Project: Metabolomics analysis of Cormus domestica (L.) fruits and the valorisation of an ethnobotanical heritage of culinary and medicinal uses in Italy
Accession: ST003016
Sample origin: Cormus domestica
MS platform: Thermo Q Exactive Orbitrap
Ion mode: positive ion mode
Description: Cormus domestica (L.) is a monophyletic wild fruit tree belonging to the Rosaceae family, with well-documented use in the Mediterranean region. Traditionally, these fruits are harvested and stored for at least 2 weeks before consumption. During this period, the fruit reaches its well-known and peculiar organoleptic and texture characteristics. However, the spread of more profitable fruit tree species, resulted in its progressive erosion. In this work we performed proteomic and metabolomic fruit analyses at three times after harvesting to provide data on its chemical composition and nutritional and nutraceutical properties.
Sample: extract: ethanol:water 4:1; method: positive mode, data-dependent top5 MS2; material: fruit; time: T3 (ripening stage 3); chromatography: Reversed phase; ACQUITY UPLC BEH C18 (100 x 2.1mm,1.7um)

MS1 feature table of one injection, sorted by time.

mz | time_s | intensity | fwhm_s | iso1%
162.9915 | 406 | 1.2e6 | 10 | -
436.3065 | 406 | 7.2e5 | 3 | -
311.1463 | 407 | 2.4e6 | 6 | 15
631.9748 | 407 | 1.1e6 | 3 | 93
337.1619 | 407 | 1.1e6 | 6 | -
642.9654 | 407 | 8.7e5 | 3 | 74
653.9566 | 407 | 8.7e5 | 3 | 79
289.1409 | 407 | 8.6e5 | 6 | -
421.6520 | 407 | 7.9e5 | 3 | -
305.1358 | 407 | 4.9e5 | 10 | -
207.1353 | 407 | 6.5e6 | 4 | 11
167.1428 | 407 | 3.0e6 | 3 | -
185.1534 | 407 | 2.9e6 | 4 | -
246.2426 | 407 | 5.6e5 | 9 | -
577.4181 | 408 | 2.2e6 | 3 | 56
369.1880 | 408 | 2.1e6 | 6 | 21
566.4273 | 408 | 1.9e6 | 3 | 70
381.1881 | 408 | 1.6e6 | 11 | -
377.9539 | 408 | 9.1e5 | 4 | -
300.2168 | 408 | 6.2e5 | 3 | -
387.1987 | 408 | 5.7e5 | 9 | -
277.1409 | 409 | 4.0e6 | 4 | 16
195.0988 | 409 | 3.8e6 | 5 | -
367.1361 | 409 | 2.8e6 | 3 | -
320.2582 | 409 | 1.8e6 | 3 | -
158.1538 | 409 | 1.6e6 | 6 | -
162.9913 | 409 | 1.2e6 | 4 | -
236.1675 | 409 | 1.0e6 | 49 | -
345.1542 | 409 | 7.6e5 | 3 | -
362.1808 | 409 | 5.7e5 | 3 | -
341.1569 | 409 | 5.2e5 | 11 | -
295.1515 | 410 | 5.0e6 | 4 | 17
332.2582 | 410 | 1.5e6 | 4 | -
255.1588 | 410 | 1.4e6 | 6 | -
318.2274 | 410 | 8.7e5 | 3 | -
195.1382 | 410 | 7.8e5 | 28 | -
184.1330 | 410 | 7.0e5 | 5 | -
285.1308 | 410 | 6.3e5 | 5 | -
290.1960 | 410 | 5.0e5 | 3 | -
486.8632 | 411 | 2.0e6 | 5 | 52
475.8716 | 411 | 1.4e6 | 5 | 65
334.2591 | 411 | 1.3e6 | 3 | -
485.2990 | 411 | 4.4e6 | 3 | 59
481.3034 | 411 | 4.2e6 | 3 | 50
509.3191 | 411 | 2.9e6 | 4 | 62
506.3106 | 411 | 1.9e6 | 3 | 38
483.7990 | 411 | 1.3e6 | 3 | -
103.0705 | 411 | 1.3e6 | 3 | -
113.3345 | 411 | 1.3e6 | 3 | -
922.7056 | 411 | 1.0e6 | 3 | -
950.7365 | 411 | 1.0e6 | 4 | 71
479.8023 | 411 | 9.8e5 | 3 | -
241.1422 | 411 | 9.5e5 | 9 | -
543.3127 | 411 | 8.6e5 | 5 | 56
943.6350 | 411 | 7.2e5 | 3 | -
540.3037 | 411 | 5.2e5 | 3 | -
315.1778 | 412 | 1.2e6 | 6 | -
301.1644 | 412 | 7.6e5 | 4 | -
322.1859 | 412 | 7.0e5 | 3 | -
219.0472 | 412 | 5.1e5 | 4 | -
327.1413 | 413 | 1.5e6 | 4 | -
483.8151 | 413 | 5.1e5 | 5 | -
221.1145 | 414 | 1.0e6 | 6 | -
193.1196 | 415 | 4.8e6 | 3 | -
153.1272 | 415 | 3.6e6 | 4 | -
223.1690 | 415 | 1.3e6 | 4 | -
103.0752 | 415 | 6.6e5 | 123 | -
331.2171 | 415 | 6.4e5 | 4 | -
263.1616 | 416 | 1.5e6 | 5 | -
430.3032 | 416 | 8.7e5 | 3 | 75
415.6485 | 416 | 8.6e5 | 3 | 73
622.9693 | 416 | 8.2e5 | 3 | 66
422.9758 | 416 | 6.7e5 | 3 | 89
341.1569 | 416 | 6.1e5 | 5 | -
130.9651 | 416 | 5.4e5 | 132 | -
157.1222 | 416 | 1.2e6 | 5 | -
171.1018 | 416 | 6.8e5 | 22 | -
225.1094 | 417 | 5.0e6 | 3 | 13
173.9847 | 417 | 4.1e6 | 26 | -
181.1222 | 417 | 2.7e6 | 4 | -
203.1039 | 417 | 1.7e6 | 3 | -
313.1619 | 417 | 1.7e6 | 6 | 16
171.1377 | 417 | 1.3e6 | 8 | -
162.9915 | 417 | 1.2e6 | 11 | -
140.0680 | 417 | 1.2e6 | 8 | -
231.1588 | 417 | 7.3e5 | 7 | -
199.1328 | 417 | 6.7e5 | 7 | -
379.1724 | 417 | 5.3e5 | 25 | -
277.1409 | 418 | 3.0e6 | 4 | 17
241.1770 | 418 | 2.0e6 | 3 | -
237.1483 | 418 | 1.8e6 | 5 | -
385.1830 | 418 | 1.8e6 | 6 | 19
239.1616 | 418 | 1.8e6 | 4 | -
263.1252 | 418 | 9.2e5 | 4 | -
376.2325 | 418 | 5.2e5 | 3 | -
311.1463 | 419 | 6.0e6 | 7 | 16
309.1671 | 419 | 1.8e6 | 7 | 15
325.1620 | 419 | 1.2e6 | 10 | -
125.9861 | 420 | 3.3e6 | 29 | -
297.1672 | 420 | 1.4e6 | 7 | -
169.1223 | 420 | 1.2e6 | 51 | -
334.2221 | 420 | 1.1e6 | 7 | -
337.1619 | 420 | 8.7e5 | 5 | -
327.1203 | 420 | 5.0e5 | 6 | -
279.1565 | 420 | 2.1e6 | 6 | 16
453.2092 | 420 | 1.4e6 | 4 | -
355.1724 | 420 | 1.1e6 | 5 | -
274.2011 | 420 | 8.4e5 | 6 | -
455.2249 | 420 | 6.3e5 | 26 | -
302.2324 | 420 | 5.4e5 | 4 | -
141.9584 | 422 | 3.4e6 | 30 | -
539.8545 | 422 | 1.1e6 | 4 | 50
143.0335 | 422 | 1.0e6 | 8 | -
565.8610 | 422 | 9.9e5 | 3 | 60
543.4053 | 422 | 9.6e5 | 4 | 82
257.1746 | 422 | 6.2e5 | 7 | -
191.1037 | 422 | 5.9e5 | 3 | -
599.8551 | 422 | 5.5e5 | 4 | -
275.1252 | 422 | 5.1e5 | 6 | -
1040.7450 | 423 | 5.2e6 | 3 | 60
289.0957 | 423 | 2.8e6 | 4 | -
528.8587 | 423 | 2.5e6 | 3 | 75
98.9840 | 423 | 1.4e6 | 8 | -
145.1221 | 423 | 1.3e6 | 4 | -
234.1696 | 423 | 1.1e6 | 6 | -
536.8450 | 423 | 9.6e5 | 3 | -
266.1961 | 423 | 8.7e5 | 4 | -
236.1853 | 423 | 8.6e5 | 4 | -
280.2117 | 423 | 6.8e5 | 4 | -
243.1590 | 423 | 6.0e5 | 6 | -
248.1853 | 423 | 5.2e5 | 4 | -
163.1327 | 423 | 5.2e5 | 8 | -
137.9798 | 423 | 4.8e5 | 106 | -
243.0991 | 424 | 2.8e6 | 4 | -
233.0910 | 424 | 1.6e6 | 6 | -
211.1091 | 425 | 9.8e5 | 6 | 23
143.0335 | 425 | 9.3e5 | 16 | -
155.0467 | 425 | 5.4e5 | 6 | -
241.1770 | 425 | 2.9e6 | 3 | -
261.2058 | 425 | 1.4e6 | 7 | -
225.1120 | 425 | 1.4e6 | 4 | -
143.1065 | 425 | 1.1e6 | 6 | -
311.1463 | 426 | 2.4e6 | 4 | -
177.0882 | 426 | 1.2e6 | 4 | -
425.2142 | 426 | 1.1e6 | 48 | -
321.1671 | 426 | 9.4e5 | 6 | -
420.2589 | 426 | 5.4e5 | 3 | -
313.1619 | 428 | 2.0e6 | 5 | -
211.1312 | 428 | 8.0e5 | 14 | -
305.1357 | 428 | 6.5e5 | 5 | -
369.1881 | 429 | 2.2e6 | 7 | 19
223.1300 | 429 | 1.8e6 | 22 | -
263.1615 | 429 | 1.5e6 | 6 | -
427.2300 | 429 | 1.4e6 | 6 | -
265.1408 | 429 | 2.1e6 | 4 | -
327.1777 | 429 | 9.7e5 | 15 | -
244.2057 | 430 | 4.7e6 | 3 | 19
265.1772 | 430 | 3.8e6 | 6 | 14
214.0893 | 430 | 3.0e6 | 7 | 8
236.0713 | 430 | 2.2e6 | 4 | -
241.1770 | 430 | 1.5e6 | 3 | -
439.2299 | 430 | 1.4e6 | 13 | -
271.1302 | 430 | 1.1e6 | 3 | -
225.1846 | 430 | 8.3e5 | 13 | -
207.1741 | 430 | 7.7e5 | 6 | -
149.1323 | 430 | 7.3e5 | 6 | -
249.1480 | 431 | 1.2e6 | 4 | -
283.1881 | 432 | 1.9e6 | 4 | -
305.1721 | 432 | 8.5e5 | 6 | -
279.1565 | 433 | 6.1e6 | 4 | 15
239.1640 | 433 | 2.9e6 | 4 | -
383.2037 | 433 | 1.7e6 | 6 | 22
588.4093 | 433 | 1.4e6 | 4 | 67
162.9915 | 433 | 1.3e6 | 18 | -
566.4275 | 433 | 7.5e5 | 3 | 67
302.2324 | 433 | 7.4e5 | 3 | -
336.2895 | 433 | 6.5e5 | 4 | -
300.2167 | 433 | 5.6e5 | 5 | -
228.2319 | 433 | 5.4e5 | 4 | -
277.1409 | 433 | 3.6e6 | 5 | 16
221.1534 | 433 | 9.4e5 | 6 | -
469.2403 | 433 | 7.2e5 | 3 | -
217.1432 | 434 | 5.2e6 | 4 | 12
203.1275 | 434 | 3.2e6 | 4 | -
353.1932 | 434 | 1.5e6 | 4 | -
125.0959 | 434 | 1.3e6 | 17 | -
311.1829 | 434 | 1.2e6 | 11 | -
185.1172 | 434 | 8.1e5 | 5 | -
235.1690 | 436 | 9.4e5 | 5 | -
265.1044 | 437 | 5.3e6 | 3 | 13
334.2737 | 437 | 3.6e6 | 4 | 22
401.2142 | 437 | 2.6e6 | 4 | 20
209.1507 | 437 | 2.3e6 | 3 | -
307.1514 | 437 | 2.3e6 | 8 | 14
271.1902 | 437 | 1.3e6 | 8 | -
263.1252 | 437 | 1.1e6 | 5 | -
285.1693 | 437 | 1.0e6 | 4 | -
151.1479 | 437 | 9.3e5 | 5 | -
169.1584 | 437 | 6.9e5 | 5 | -
469.2040 | 437 | 6.3e5 | 3 | -
